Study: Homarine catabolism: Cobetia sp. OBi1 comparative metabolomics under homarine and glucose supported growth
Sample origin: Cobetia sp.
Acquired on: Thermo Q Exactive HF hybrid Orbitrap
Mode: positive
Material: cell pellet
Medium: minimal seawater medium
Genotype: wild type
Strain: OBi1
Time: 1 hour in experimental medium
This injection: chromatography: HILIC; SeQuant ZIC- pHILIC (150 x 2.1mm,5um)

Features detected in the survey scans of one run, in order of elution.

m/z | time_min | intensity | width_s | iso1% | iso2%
292.151 | 11.68 | 2.9e4 | 10 | - | -
285.049 | 11.68 | 2.1e4 | 9 | - | -
384.026 | 11.68 | 2.1e4 | 12 | - | -
325.062 | 11.68 | 2.0e4 | 14 | - | -
171.085 | 11.68 | 1.8e4 | 56 | - | -
156.964 | 11.68 | 1.7e4 | 21 | - | -
234.942 | 11.68 | 1.7e4 | 22 | - | -
286.115 | 11.68 | 1.4e4 | 29 | - | -
370.963 | 11.68 | 1.4e4 | 12 | - | -
202.181 | 11.68 | 1.2e4 | 71 | - | -
680.481 | 11.68 | 1.1e4 | 18 | - | -
95.019 | 11.68 | 1.1e4 | 25 | - | -
160.074 | 11.69 | 2.5e4 | 14 | - | -
205.119 | 11.69 | 2.4e4 | 13 | - | -
289.052 | 11.69 | 2.0e4 | 11 | - | -
145.098 | 11.69 | 1.5e4 | 17 | - | -
230.991 | 11.69 | 1.4e4 | 17 | - | -
552.242 | 11.69 | 1.4e4 | 5 | - | -
226.181 | 11.69 | 9.5e3 | 7 | - | -
174.088 | 11.69 | 9.2e3 | 10 | - | -
158.097 | 11.69 | 9.2e3 | 10 | - | -
291.069 | 11.71 | 7.8e4 | 6 | - | -
177.100 | 11.71 | 5.3e4 | 12 | - | -
141.074 | 11.71 | 4.5e4 | 5 | - | -
333.029 | 11.71 | 3.4e4 | 10 | - | -
133.097 | 11.71 | 3.4e4 | 10 | - | -
161.081 | 11.71 | 3.1e4 | 10 | - | -
200.103 | 11.71 | 2.3e4 | 12 | - | -
303.068 | 11.71 | 1.6e4 | 16 | - | -
323.002 | 11.71 | 1.5e4 | 8 | - | -
144.081 | 11.71 | 1.4e4 | 22 | - | -
272.018 | 11.71 | 1.4e4 | 14 | - | -
420.333 | 11.71 | 1.4e4 | 73 | - | -
97.065 | 11.71 | 1.3e4 | 74 | - | -
133.064 | 11.71 | 1.3e4 | 32 | - | -
234.157 | 11.71 | 1.0e4 | 12 | - | -
124.100 | 11.71 | 9.5e3 | 7 | - | -
254.045 | 11.71 | 9.3e3 | 6 | - | -
65.020 | 11.71 | 8.8e3 | 10 | - | -
114.055 | 11.72 | 5.5e4 | 14 | - | -
141.066 | 11.72 | 3.5e4 | 27 | - | -
193.983 | 11.72 | 3.3e4 | 12 | - | -
157.170 | 11.72 | 3.1e4 | 32 | - | -
252.073 | 11.72 | 2.4e4 | 10 | - | -
347.044 | 11.72 | 2.0e4 | 14 | - | -
181.012 | 11.72 | 1.9e4 | 10 | - | -
161.096 | 11.72 | 1.8e4 | 52 | - | -
351.199 | 11.72 | 1.7e4 | 10 | - | -
311.034 | 11.72 | 1.7e4 | 11 | - | -
158.093 | 11.72 | 1.5e4 | 11 | - | -
278.987 | 11.72 | 1.4e4 | 12 | - | -
192.087 | 11.72 | 1.4e4 | 9 | - | -
280.096 | 11.72 | 1.3e4 | 16 | - | -
201.135 | 11.72 | 1.3e4 | 4 | - | -
167.139 | 11.72 | 1.0e4 | 27 | - | -
167.143 | 11.72 | 9.9e3 | 6 | - | -
124.044 | 11.72 | 8.8e3 | 9 | - | -
254.081 | 11.74 | 2.5e4 | 13 | - | -
93.045 | 11.74 | 2.3e4 | 109 | - | -
151.012 | 11.74 | 1.7e4 | 117 | - | -
373.181 | 11.76 | 1.4e4 | 8 | - | -
181.059 | 11.76 | 9.5e3 | 9 | - | -
153.064 | 11.76 | 9.2e3 | 6 | - | -
220.067 | 11.77 | 4.4e4 | 13 | - | -
186.076 | 11.77 | 3.4e4 | 14 | - | -
118.073 | 11.77 | 1.8e4 | 33 | - | -
284.996 | 11.77 | 1.8e4 | 12 | - | -
355.011 | 11.77 | 1.5e4 | 15 | - | -
199.083 | 11.77 | 1.2e4 | 12 | - | -
220.134 | 11.77 | 1.1e4 | 19 | - | -
142.087 | 11.77 | 1.1e4 | 9 | - | -
170.101 | 11.77 | 9.1e3 | 38 | - | -
552.872 | 11.77 | 9.1e3 | 20 | - | -
236.041 | 11.77 | 9.0e3 | 4 | - | -
293.087 | 11.79 | 2.3e4 | 12 | - | -
402.024 | 11.79 | 1.6e4 | 14 | - | -
346.028 | 11.79 | 1.1e4 | 9 | - | -
456.883 | 11.79 | 9.5e3 | 7 | - | -
375.087 | 11.79 | 8.0e3 | 7 | - | -
94.042 | 11.81 | 8.7e3 | 12 | - | -
112.040 | 11.81 | 8.4e3 | 6 | - | -
138.055 | 11.82 | 4.3e4 | 24 | - | -
324.046 | 11.82 | 3.5e4 | 13 | - | -
413.042 | 11.82 | 1.8e4 | 13 | - | -
262.140 | 11.82 | 1.4e4 | 12 | - | -
123.081 | 11.82 | 1.2e4 | 74 | - | -
302.064 | 11.82 | 1.1e4 | 7 | - | -
176.056 | 11.82 | 9.5e3 | 8 | - | -
109.102 | 11.82 | 9.4e3 | 20 | - | -
73.085 | 11.82 | 9.1e3 | 10 | - | -
118.062 | 11.84 | 3.0e4 | 12 | - | -
308.057 | 11.84 | 2.8e4 | 12 | - | -
88.022 | 11.84 | 2.4e4 | 13 | - | -
199.991 | 11.84 | 2.3e4 | 14 | - | -
294.079 | 11.84 | 1.6e4 | 10 | - | -
295.020 | 11.84 | 1.1e4 | 9 | - | -
340.084 | 11.84 | 1.0e4 | 11 | - | -
119.083 | 11.84 | 8.9e3 | 8 | - | -
231.098 | 11.86 | 6.6e4 | 17 | - | -
166.139 | 11.86 | 5.5e4 | 47 | - | -
249.109 | 11.86 | 4.9e4 | 11 | - | -
203.053 | 11.86 | 3.0e4 | 25 | - | -
314.065 | 11.86 | 2.1e4 | 13 | - | -
214.007 | 11.86 | 1.6e4 | 15 | - | -
357.046 | 11.86 | 1.1e4 | 12 | - | -
140.038 | 11.86 | 9.3e3 | 37 | - | -
201.135 | 11.86 | 8.7e3 | 11 | - | -
129.139 | 11.86 | 8.3e3 | 15 | - | -
136.971 | 11.87 | 9.2e3 | 17 | - | -
286.250 | 11.87 | 8.8e3 | 11 | - | -
240.143 | 11.87 | 8.0e3 | 15 | - | -
128.954 | 11.89 | 6.3e4 | 13 | - | -
144.928 | 11.89 | 2.0e4 | 14 | - | -
278.904 | 11.89 | 1.7e4 | 15 | - | -
178.059 | 11.89 | 9.7e3 | 27 | - | -
207.999 | 11.89 | 9.2e3 | 11 | - | -
121.095 | 11.91 | 2.2e4 | 51 | - | -
290.064 | 11.91 | 1.5e4 | 13 | - | -
108.069 | 11.91 | 1.1e4 | 9 | - | -
469.939 | 11.91 | 8.8e3 | 15 | - | -
366.110 | 11.91 | 8.2e3 | 23 | - | -
170.027 | 11.91 | 7.8e3 | 11 | - | -
216.985 | 11.92 | 5.5e4 | 13 | - | -
227.064 | 11.92 | 2.8e4 | 9 | - | -
560.080 | 11.92 | 2.6e4 | 11 | - | -
453.123 | 11.92 | 2.5e4 | 12 | - | -
219.048 | 11.92 | 1.5e4 | 47 | - | -
167.143 | 11.92 | 1.1e4 | 17 | - | -
122.007 | 11.92 | 1.0e4 | 14 | - | -
151.087 | 11.92 | 9.7e3 | 12 | - | -
376.079 | 11.92 | 8.6e3 | 7 | - | -
140.107 | 11.92 | 8.3e3 | 8 | - | -
85.040 | 11.92 | 8.0e3 | 9 | - | -
314.075 | 11.94 | 4.1e4 | 10 | - | -
448.167 | 11.94 | 4.0e4 | 13 | - | -
294.963 | 11.94 | 4.0e4 | 11 | - | -
533.258 | 11.94 | 4.0e4 | 12 | 27 | -
124.042 | 11.94 | 2.0e4 | 27 | - | -
400.888 | 11.94 | 1.7e4 | 15 | - | -
555.239 | 11.94 | 1.6e4 | 9 | - | -
165.071 | 11.94 | 1.3e4 | 13 | - | -
328.976 | 11.94 | 1.2e4 | 9 | - | -
218.937 | 11.94 | 1.2e4 | 10 | - | -
376.955 | 11.94 | 9.1e3 | 10 | - | -
288.290 | 11.94 | 9.1e3 | 15 | - | -
181.015 | 11.94 | 8.3e3 | 18 | - | -
320.084 | 11.96 | 4.2e4 | 9 | - | -
134.094 | 11.96 | 3.9e4 | 50 | - | -
306.130 | 11.96 | 3.2e4 | 9 | - | -
249.064 | 11.96 | 2.4e4 | 18 | - | -
261.122 | 11.96 | 1.9e4 | 108 | - | -
232.959 | 11.96 | 1.3e4 | 8 | - | -
328.112 | 11.96 | 1.1e4 | 8 | - | -
168.066 | 11.96 | 1.1e4 | 13 | - | -
454.933 | 11.96 | 1.0e4 | 9 | - | -
137.984 | 11.96 | 8.9e3 | 9 | - | -
107.046 | 11.96 | 8.4e3 | 8 | - | -
179.056 | 11.96 | 8.3e3 | 21 | - | -
250.999 | 11.98 | 6.0e4 | 12 | - | -
219.098 | 11.98 | 6.0e4 | 12 | - | -
354.099 | 11.98 | 3.9e4 | 76 | - | -
233.125 | 11.98 | 3.3e4 | 11 | - | -
176.962 | 11.98 | 2.5e4 | 14 | - | -
350.958 | 11.98 | 1.8e4 | 14 | - | -
492.325 | 11.98 | 9.9e3 | 55 | - | -
336.058 | 11.98 | 8.3e3 | 8 | - | -
250.093 | 11.99 | 7.6e4 | 11 | - | -
246.080 | 11.99 | 3.1e4 | 34 | - | -
259.092 | 11.99 | 1.6e4 | 12 | - | -
186.953 | 11.99 | 1.1e4 | 13 | - | -
272.075 | 11.99 | 9.1e3 | 6 | - | -
115.095 | 11.99 | 9.0e3 | 9 | - | -
188.056 | 11.99 | 8.9e3 | 9 | - | -
391.961 | 11.99 | 8.3e3 | 11 | - | -
107.967 | 11.99 | 8.1e3 | 14 | - | -
269.111 | 12.01 | 2.2e4 | 9 | - | -
189.005 | 12.03 | 1.5e4 | 13 | - | -
252.940 | 12.03 | 1.0e4 | 16 | - | -
150.116 | 12.03 | 8.3e3 | 12 | - | -
193.009 | 12.05 | 6.7e4 | 8 | - | -
223.057 | 12.05 | 1.4e4 | 10 | - | -
162.998 | 12.06 | 7.2e4 | 11 | - | -
167.023 | 12.06 | 7.1e4 | 11 | - | -
305.146 | 12.06 | 3.3e4 | 10 | - | -
184.980 | 12.06 | 1.6e4 | 14 | - | -
227.082 | 12.06 | 1.5e4 | 12 | - | -
211.039 | 12.08 | 2.4e4 | 11 | - | -
220.083 | 12.08 | 2.3e4 | 12 | - | -
361.053 | 12.08 | 1.8e4 | 13 | - | -
362.024 | 12.08 | 1.5e4 | 13 | - | -
159.149 | 12.08 | 1.5e4 | 72 | - | -
112.051 | 12.09 | 4.6e4 | 5 | - | -
130.087 | 12.09 | 3.5e4 | 26 | - | -
80.949 | 12.09 | 3.1e4 | 4 | - | -
120.081 | 12.09 | 1.5e4 | 26 | - | -
72.045 | 12.09 | 1.4e4 | 47 | - | -
85.040 | 12.09 | 1.3e4 | 14 | - | -
156.102 | 12.09 | 1.0e4 | 49 | - | -
357.099 | 12.09 | 9.9e3 | 26 | - | -
217.108 | 12.09 | 9.6e3 | 28 | - | -
